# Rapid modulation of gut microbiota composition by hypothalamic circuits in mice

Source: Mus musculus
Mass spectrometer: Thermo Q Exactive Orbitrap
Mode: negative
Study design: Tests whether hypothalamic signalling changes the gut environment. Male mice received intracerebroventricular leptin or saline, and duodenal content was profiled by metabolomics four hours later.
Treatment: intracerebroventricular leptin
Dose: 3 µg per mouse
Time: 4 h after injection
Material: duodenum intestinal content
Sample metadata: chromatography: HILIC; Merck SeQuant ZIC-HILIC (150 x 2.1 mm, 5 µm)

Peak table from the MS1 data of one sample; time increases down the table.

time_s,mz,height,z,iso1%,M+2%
827,218.079,3.1e5,-,-,-
827,322.045,2.1e5,-,-,-
827,259.104,2.1e5,-,-,-
827,180.974,1.3e5,-,-,-
827,217.992,8.2e4,-,-,-
827,248.960,8.1e4,-,-,-
827,96.010,6.7e4,-,-,-
827,162.057,3.7e4,-,-,-
827,124.956,2.8e4,-,-,-
827,157.052,2.1e4,-,-,-
830,91.027,3.7e5,-,-,-
830,148.045,3.3e5,-,-,-
830,130.958,1.1e5,-,-,-
830,435.236,1.1e5,-,-,-
830,289.115,1.0e5,-,-,-
830,135.972,5.7e4,-,-,-
830,159.973,5.3e4,-,-,-
830,208.000,3.7e4,-,-,-
830,164.029,3.4e4,-,-,-
830,173.083,2.4e4,-,-,-
833,129.977,3.1e5,-,-,-
833,134.866,2.4e5,-,-,-
833,157.013,9.5e4,-,-,-
833,159.067,4.7e4,-,-,-
833,82.947,4.5e4,-,-,-
833,142.983,3.9e4,-,-,-
833,232.945,3.8e4,-,-,-
833,104.955,3.5e4,-,-,-
833,666.163,3.2e4,-,-,-
833,299.259,3.1e4,-,-,-
833,167.047,2.7e4,-,-,-
837,232.094,3.1e5,-,-,-
837,188.069,1.9e5,-,-,-
837,169.052,1.3e5,-,-,-
837,292.115,1.2e5,-,-,-
837,66.010,1.1e5,-,-,-
837,258.915,4.9e4,-,-,-
837,236.005,4.4e4,-,-,-
837,158.848,4.1e4,-,-,-
837,237.950,3.6e4,-,-,-
